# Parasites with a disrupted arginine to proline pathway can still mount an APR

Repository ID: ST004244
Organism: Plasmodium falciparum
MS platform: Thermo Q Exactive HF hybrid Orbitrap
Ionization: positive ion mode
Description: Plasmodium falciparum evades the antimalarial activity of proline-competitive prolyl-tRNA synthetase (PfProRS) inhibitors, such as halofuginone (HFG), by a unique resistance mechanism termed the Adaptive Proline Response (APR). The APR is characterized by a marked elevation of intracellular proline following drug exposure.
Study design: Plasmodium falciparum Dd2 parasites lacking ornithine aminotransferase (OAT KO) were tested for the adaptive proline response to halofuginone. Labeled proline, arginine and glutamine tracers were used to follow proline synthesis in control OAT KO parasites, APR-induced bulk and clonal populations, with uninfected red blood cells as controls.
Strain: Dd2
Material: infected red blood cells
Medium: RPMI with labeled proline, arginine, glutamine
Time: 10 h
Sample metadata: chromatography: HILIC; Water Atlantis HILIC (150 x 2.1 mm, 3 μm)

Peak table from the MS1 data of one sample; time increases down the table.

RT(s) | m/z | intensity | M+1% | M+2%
470 | 370.808 | 3.4e5 | - | -
471 | 212.852 | 1.9e6 | - | -
471 | 410.847 | 8.9e5 | 7 | 22
471 | 280.838 | 5.8e5 | - | -
471 | 158.922 | 3.4e6 | - | -
471 | 248.891 | 1.8e6 | - | -
471 | 342.860 | 8.0e5 | - | -
471 | 348.826 | 7.9e5 | - | -
471 | 426.821 | 4.3e5 | - | -
471 | 478.835 | 6.9e5 | 9 | 20
471 | 494.809 | 4.3e5 | - | -
471 | 286.846 | 4.3e5 | - | -
472 | 74.096 | 3.0e6 | - | -
472 | 190.912 | 2.5e6 | - | -
472 | 206.886 | 1.1e6 | - | -
472 | 90.977 | 3.2e6 | - | -
472 | 532.337 | 1.3e6 | - | -
472 | 616.297 | 4.0e5 | 30 | -
473 | 511.358 | 1.5e6 | - | -
473 | 124.087 | 8.0e5 | - | -
473 | 533.340 | 3.6e5 | 21 | -
473 | 150.112 | 5.4e5 | 8 | -
474 | 74.096 | 3.1e6 | - | -
474 | 258.899 | 2.6e6 | - | -
474 | 158.964 | 1.5e6 | - | -
474 | 248.891 | 1.4e6 | - | -
474 | 124.087 | 7.4e5 | - | -
474 | 144.982 | 5.8e5 | - | -
474 | 100.075 | 2.5e6 | - | -
474 | 196.878 | 2.1e6 | - | -
475 | 158.964 | 1.4e6 | - | -
475 | 255.097 | 1.6e6 | 12 | -
475 | 248.891 | 1.2e6 | - | -
475 | 123.055 | 8.4e5 | 7 | -
475 | 164.128 | 3.9e5 | - | -
475 | 232.917 | 1.1e6 | - | -
475 | 130.159 | 5.5e5 | - | -
475 | 102.128 | 5.9e5 | - | -
476 | 74.096 | 3.2e6 | - | -
476 | 158.027 | 1.6e6 | - | -
476 | 141.000 | 5.4e5 | - | -
477 | 130.159 | 5.9e5 | - | -
477 | 100.075 | 2.6e6 | - | -
477 | 106.950 | 7.0e5 | - | -
477 | 156.042 | 3.5e5 | - | -
477 | 90.977 | 2.8e6 | - | -
477 | 144.982 | 6.8e5 | - | -
478 | 216.085 | 8.3e5 | - | -
479 | 124.087 | 8.1e5 | - | -
479 | 90.977 | 2.7e6 | - | -
479 | 130.159 | 5.7e5 | - | -
479 | 197.173 | 3.4e5 | - | -
480 | 348.069 | 1.8e6 | - | -
480 | 187.225 | 1.1e6 | - | -
480 | 370.051 | 7.1e5 | 12 | -
480 | 144.982 | 7.0e5 | - | -
481 | 141.000 | 4.6e5 | - | -
481 | 187.225 | 1.1e6 | - | -
482 | 210.089 | 5.2e5 | - | -
482 | 141.000 | 5.1e5 | - | -
483 | 158.922 | 6.4e5 | - | -
483 | 102.128 | 6.3e5 | - | -
483 | 130.159 | 6.3e5 | - | -
483 | 120.102 | 7.4e5 | - | -
483 | 90.091 | 4.6e5 | - | -
483 | 118.086 | 3.9e5 | - | -
483 | 158.027 | 1.4e6 | - | -
483 | 100.075 | 2.7e6 | - | -
484 | 241.101 | 2.3e6 | - | -
484 | 120.102 | 9.6e5 | - | -
484 | 195.080 | 3.4e5 | - | -
485 | 90.976 | 1.4e6 | - | -
485 | 575.097 | 8.4e5 | 32 | 25
485 | 419.044 | 3.9e5 | - | -
485 | 196.169 | 3.0e6 | - | -
485 | 559.123 | 2.2e6 | 17 | 11
485 | 351.056 | 1.8e6 | - | -
485 | 403.027 | 6.7e5 | - | -
485 | 367.030 | 6.4e5 | - | -
486 | 543.150 | 2.4e6 | 14 | -
486 | 132.065 | 8.9e5 | - | -
486 | 264.086 | 7.0e5 | - | -
486 | 242.113 | 4.6e5 | - | -
486 | 261.079 | 1.1e6 | - | -
486 | 163.133 | 4.5e5 | - | -
486 | 131.118 | 8.4e5 | - | -
486 | 278.058 | 3.4e5 | - | -
487 | 242.104 | 1.9e6 | - | -
487 | 99.091 | 4.7e5 | - | -
487 | 240.103 | 3.1e6 | - | -
487 | 302.113 | 1.1e6 | - | -
487 | 715.301 | 6.2e5 | 33 | -
487 | 759.265 | 3.1e6 | 28 | 11
487 | 537.142 | 2.8e6 | 19 | 12
487 | 781.247 | 1.6e6 | 27 | 13
487 | 152.037 | 3.9e5 | - | -
487 | 753.257 | 3.6e5 | 45 | -
487 | 240.105 | 3.2e6 | - | -
487 | 284.163 | 1.6e6 | - | -
487 | 284.072 | 1.5e6 | 11 | -
487 | 797.221 | 5.1e5 | - | -
487 | 775.238 | 4.6e5 | 46 | -
487 | 280.063 | 4.5e5 | - | -
487 | 278.061 | 4.4e5 | - | -
488 | 133.061 | 1.1e6 | - | -
488 | 129.102 | 4.4e5 | - | -
488 | 74.096 | 2.6e6 | - | -
488 | 279.059 | 2.3e6 | - | -
489 | 133.061 | 1.3e6 | - | -
489 | 118.065 | 6.8e5 | - | -
490 | 279.059 | 9.1e5 | - | -
490 | 158.027 | 2.0e6 | - | -
490 | 141.000 | 6.3e5 | - | -
491 | 74.096 | 3.1e6 | - | -
491 | 124.087 | 1.6e6 | - | -
491 | 100.075 | 2.7e6 | - | -
491 | 90.976 | 1.1e6 | - | -
491 | 144.982 | 8.0e5 | - | -
491 | 194.115 | 5.9e5 | - | -
491 | 118.065 | 5.5e5 | - | -
491 | 195.087 | 4.6e5 | - | -
491 | 130.159 | 5.7e5 | - | -
491 | 118.086 | 4.4e5 | - | -
492 | 158.027 | 1.4e6 | - | -
492 | 187.225 | 1.0e6 | - | -
492 | 118.065 | 5.0e5 | - | -
493 | 283.069 | 3.3e6 | - | -
493 | 118.065 | 5.1e5 | - | -
493 | 90.976 | 1.0e6 | - | -
493 | 239.099 | 3.6e5 | - | -
493 | 194.154 | 3.4e5 | - | -
493 | 74.096 | 3.1e6 | - | -
493 | 144.982 | 8.3e5 | - | -
493 | 102.128 | 6.2e5 | - | -
493 | 118.086 | 5.3e5 | - | -
493 | 195.087 | 4.8e5 | - | -
493 | 100.075 | 2.8e6 | 6 | -
493 | 187.225 | 1.2e6 | - | -
493 | 141.000 | 7.9e5 | - | -
493 | 130.159 | 6.2e5 | - | -
493 | 172.133 | 4.6e5 | - | -
493 | 197.173 | 4.0e5 | 10 | -
494 | 152.093 | 1.3e6 | - | -
494 | 135.067 | 6.4e5 | - | -
494 | 158.027 | 2.3e6 | - | -
494 | 216.085 | 1.3e6 | - | -
494 | 147.076 | 5.8e5 | 9 | -
494 | 164.930 | 8.1e5 | - | -
494 | 125.090 | 4.6e5 | - | -
495 | 277.061 | 1.6e6 | - | -
495 | 142.948 | 1.4e6 | - | -
495 | 247.158 | 4.4e5 | - | -
495 | 152.093 | 1.8e6 | - | -
495 | 135.067 | 9.1e5 | - | -
495 | 147.076 | 6.5e5 | 8 | -
495 | 130.159 | 6.0e5 | - | -
495 | 174.075 | 4.9e5 | - | -
495 | 118.086 | 4.8e5 | - | -
495 | 74.096 | 3.0e6 | - | -
495 | 130.050 | 3.6e5 | - | -
496 | 90.976 | 7.4e5 | - | -
496 | 100.075 | 2.8e6 | - | -
496 | 118.086 | 5.4e5 | - | -
496 | 118.065 | 5.1e5 | - | -
496 | 144.982 | 8.8e5 | - | -
496 | 172.133 | 5.0e5 | - | -
497 | 142.948 | 1.5e6 | - | -
497 | 117.068 | 2.7e6 | - | -
497 | 90.976 | 7.6e5 | - | -
498 | 192.123 | 1.7e6 | - | -
498 | 102.128 | 5.4e5 | - | -
498 | 117.068 | 2.8e6 | 7 | -
498 | 74.096 | 2.7e6 | - | -
498 | 164.930 | 6.6e5 | - | -
498 | 203.139 | 5.7e5 | - | -
499 | 141.000 | 5.9e5 | - | -
499 | 203.139 | 6.9e5 | 13 | -
499 | 118.086 | 5.5e5 | - | -
499 | 146.980 | 4.7e5 | - | -
499 | 130.159 | 6.1e5 | 13 | -
499 | 247.173 | 6.0e5 | 12 | 107
500 | 192.123 | 2.8e6 | 10 | -
500 | 125.090 | 7.2e5 | 4 | -
500 | 90.976 | 6.7e5 | - | -
500 | 247.159 | 5.4e5 | - | -
501 | 117.068 | 9.4e5 | - | -
501 | 74.096 | 2.9e6 | - | -
501 | 116.071 | 2.6e6 | - | -
501 | 248.164 | 1.7e6 | - | -
501 | 144.982 | 8.9e5 | - | -
501 | 102.128 | 6.7e5 | - | -
501 | 90.976 | 6.0e5 | - | -
502 | 206.140 | 4.5e5 | - | -
502 | 116.071 | 1.5e6 | - | -
503 | 100.075 | 2.9e6 | 6 | -
503 | 142.948 | 1.1e6 | - | -
503 | 74.096 | 3.0e6 | - | -
503 | 141.000 | 7.1e5 | - | -
503 | 187.108 | 5.7e5 | 13 | -
503 | 125.986 | 4.1e5 | - | -
503 | 187.225 | 1.0e6 | - | -
503 | 118.086 | 6.3e5 | - | -
503 | 118.065 | 6.0e5 | - | -
503 | 216.085 | 1.1e6 | 15 | -
504 | 74.096 | 3.0e6 | - | -
504 | 100.075 | 2.9e6 | - | -
504 | 158.027 | 2.0e6 | - | -
504 | 118.065 | 5.7e5 | - | -
504 | 194.115 | 5.7e5 | - | -
504 | 197.173 | 4.1e5 | - | -
504 | 187.225 | 1.4e6 | - | -
504 | 190.107 | 6.7e5 | - | -
504 | 164.930 | 6.1e5 | - | -
504 | 130.159 | 6.1e5 | - | -
504 | 195.088 | 4.4e5 | - | -
504 | 142.948 | 1.0e6 | - | -
504 | 199.188 | 5.8e5 | - | -
505 | 100.075 | 2.8e6 | - | -
505 | 172.133 | 5.1e5 | - | -
505 | 190.107 | 7.6e5 | 9 | -
505 | 130.159 | 6.3e5 | - | -
505 | 187.225 | 1.3e6 | - | -
506 | 102.128 | 6.8e5 | - | -
506 | 74.096 | 3.0e6 | - | -
506 | 130.159 | 6.0e5 | - | -
506 | 164.930 | 4.4e5 | - | -
506 | 158.027 | 1.9e6 | - | -
506 | 141.000 | 6.8e5 | - | -
507 | 118.065 | 6.1e5 | - | -
507 | 125.986 | 4.0e5 | - | -
507 | 199.156 | 7.1e5 | - | -
508 | 100.075 | 3.0e6 | - | -
508 | 184.985 | 8.7e5 | - | -
508 | 158.027 | 1.7e6 | - | -
508 | 142.948 | 7.2e5 | - | -
508 | 199.658 | 4.0e5 | - | -
508 | 105.104 | 3.7e5 | - | -
510 | 199.156 | 2.4e6 | 22 | -
510 | 146.980 | 4.4e5 | - | -
510 | 144.982 | 9.6e5 | - | -
510 | 102.128 | 7.2e5 | - | -
510 | 172.133 | 5.5e5 | - | -
510 | 160.133 | 1.0e6 | - | -
510 | 142.948 | 7.4e5 | - | -
510 | 218.138 | 7.1e5 | 11 | -
511 | 105.110 | 2.7e6 | - | -
511 | 130.159 | 6.0e5 | - | -
511 | 186.981 | 5.6e5 | - | -
511 | 154.058 | 6.2e5 | - | -
511 | 170.032 | 6.0e5 | 5 | 8
511 | 104.109 | 3.4e5 | - | -
512 | 133.080 | 4.7e5 | - | -
512 | 136.048 | 3.8e5 | - | -
512 | 74.096 | 2.9e6 | - | -
512 | 130.159 | 6.6e5 | - | -
513 | 160.133 | 2.6e6 | - | -
513 | 124.087 | 2.0e6 | - | -
513 | 144.982 | 8.8e5 | 7 | -
513 | 186.981 | 6.1e5 | - | -
513 | 90.976 | 4.2e5 | - | -
513 | 74.096 | 2.5e6 | - | -
513 | 118.065 | 5.6e5 | - | -
513 | 163.133 | 3.6e5 | - | -
513 | 196.169 | 3.1e6 | 13 | -
513 | 187.225 | 1.3e6 | - | -
513 | 194.115 | 5.4e5 | - | -
513 | 194.154 | 3.4e5 | - | -
514 | 186.981 | 6.9e5 | - | -
514 | 118.086 | 6.8e5 | - | -
514 | 253.121 | 5.8e5 | 12 | 4
514 | 125.986 | 5.0e5 | - | -
514 | 100.076 | 2.8e6 | - | -
514 | 184.985 | 1.6e6 | - | -
515 | 100.075 | 2.9e6 | - | -
515 | 141.000 | 5.5e5 | - | -
515 | 139.988 | 4.8e5 | - | -
515 | 440.138 | 3.8e5 | - | -
515 | 163.133 | 3.9e5 | - | -
515 | 74.096 | 3.0e6 | 6 | -
515 | 118.086 | 7.6e5 | - | -
515 | 130.159 | 6.8e5 | - | -
515 | 172.133 | 5.4e5 | - | -
515 | 195.088 | 5.1e5 | - | -
515 | 143.959 | 6.8e5 | - | -
516 | 144.982 | 8.9e5 | - | -
516 | 194.115 | 5.5e5 | - | -
516 | 102.128 | 6.6e5 | - | -
517 | 143.959 | 7.0e5 | - | -
517 | 118.065 | 5.9e5 | - | -
517 | 172.133 | 5.5e5 | - | -
517 | 125.986 | 4.7e5 | - | -
517 | 160.097 | 6.8e5 | 7 | -
517 | 142.948 | 5.9e5 | - | -
517 | 158.027 | 1.7e6 | - | -
517 | 141.000 | 6.0e5 | - | -
517 | 194.115 | 5.7e5 | - | -
518 | 175.053 | 1.4e6 | - | -
518 | 186.981 | 7.6e5 | - | -
518 | 130.159 | 7.1e5 | - | -
518 | 74.096 | 2.4e6 | - | -
518 | 187.225 | 1.1e6 | - | -
518 | 164.930 | 3.8e5 | - | -
519 | 124.087 | 1.4e6 | - | -
519 | 239.106 | 1.3e6 | - | -
519 | 175.053 | 1.6e6 | 6 | 6
519 | 172.133 | 5.0e5 | - | -
519 | 118.065 | 5.9e5 | - | -
519 | 74.096 | 2.8e6 | - | -
519 | 102.128 | 6.8e5 | - | -
519 | 125.986 | 4.7e5 | - | -
519 | 197.173 | 4.0e5 | 10 | -
520 | 144.982 | 8.7e5 | - | -
520 | 74.096 | 2.7e6 | - | -
520 | 142.948 | 5.4e5 | - | -
520 | 197.173 | 3.9e5 | - | -
521 | 100.076 | 2.8e6 | - | -
521 | 186.981 | 8.1e5 | - | -
521 | 130.159 | 6.6e5 | - | -
521 | 158.027 | 1.7e6 | - | -
521 | 102.128 | 6.5e5 | - | -
521 | 141.000 | 5.9e5 | - | -
521 | 255.100 | 1.5e6 | 9 | 5
522 | 125.986 | 4.5e5 | - | -
522 | 130.159 | 6.1e5 | - | -
523 | 104.107 | 2.6e6 | - | -
523 | 118.065 | 5.4e5 | - | -
523 | 158.027 | 1.5e6 | - | -
523 | 141.000 | 5.5e5 | - | -
523 | 100.075 | 2.8e6 | - | -
523 | 143.959 | 7.5e5 | - | -
524 | 194.115 | 5.4e5 | - | -
524 | 125.986 | 5.0e5 | - | -
524 | 74.096 | 2.8e6 | - | -
524 | 184.985 | 2.0e6 | 5 | -
524 | 144.982 | 9.3e5 | - | -
524 | 172.133 | 5.9e5 | - | -
524 | 140.996 | 4.4e5 | 6 | 40
524 | 151.035 | 9.0e5 | - | -
524 | 110.009 | 5.8e5 | - | -
525 | 210.196 | 1.1e6 | - | -
525 | 104.107 | 2.0e6 | - | -
525 | 163.133 | 3.8e5 | - | -
525 | 144.982 | 8.8e5 | - | -
525 | 118.065 | 5.5e5 | - | -
526 | 210.196 | 1.4e6 | 13 | 1
526 | 124.087 | 1.1e6 | - | -
526 | 118.086 | 9.3e5 | - | -
526 | 186.981 | 7.4e5 | - | -
526 | 130.159 | 7.0e5 | - | -
526 | 100.075 | 2.9e6 | - | -
526 | 110.009 | 1.7e6 | - | -
526 | 128.019 | 1.1e6 | - | -
527 | 158.027 | 1.6e6 | - | -
527 | 141.000 | 5.9e5 | - | -
527 | 110.009 | 2.5e6 | 14 | 1
528 | 221.169 | 9.7e5 | 28 | -
528 | 130.159 | 6.9e5 | - | -
528 | 172.133 | 6.8e5 | - | -
528 | 187.225 | 1.3e6 | - | -
528 | 144.982 | 8.2e5 | - | -
528 | 128.019 | 1.6e6 | 4 | -
528 | 152.036 | 7.5e5 | 9 | 7
528 | 239.106 | 7.1e5 | - | -
528 | 163.133 | 3.6e5 | - | -
529 | 197.173 | 3.9e5 | - | -
529 | 530.282 | 8.8e5 | 24 | 4
529 | 153.033 | 8.1e5 | 6 | 4
529 | 186.981 | 6.1e5 | - | -
529 | 172.133 | 6.7e5 | - | -
529 | 118.065 | 5.1e5 | - | -
529 | 112.006 | 4.2e5 | - | -
530 | 74.096 | 2.7e6 | - | -
530 | 144.982 | 8.7e5 | - | -
530 | 196.181 | 1.4e6 | 12 | 2
530 | 153.033 | 6.3e5 | - | -
530 | 197.173 | 3.9e5 | 9 | -
531 | 158.027 | 1.7e6 | - | -
531 | 141.000 | 6.3e5 | - | -
532 | 205.126 | 9.5e5 | 5 | -
532 | 144.982 | 8.6e5 | - | -
532 | 110.009 | 2.2e6 | - | -
532 | 104.107 | 7.6e5 | - | -
532 | 146.980 | 4.4e5 | - | -
532 | 74.096 | 2.6e6 | - | -
532 | 118.086 | 1.2e6 | - | -
532 | 144.982 | 9.0e5 | - | -
532 | 153.033 | 6.5e5 | - | -
532 | 163.133 | 3.7e5 | - | -
533 | 125.986 | 1.1e6 | - | -
534 | 146.117 | 4.8e5 | - | -
534 | 100.075 | 2.9e6 | - | -
534 | 184.985 | 1.1e6 | - | -
534 | 130.159 | 7.2e5 | - | -
534 | 102.128 | 7.0e5 | - | -
534 | 118.065 | 5.8e5 | - | -
534 | 194.115 | 5.2e5 | - | -
534 | 262.164 | 4.9e5 | - | -
534 | 125.986 | 2.1e6 | - | -
534 | 167.013 | 8.9e5 | - | -
534 | 152.036 | 4.8e5 | - | -
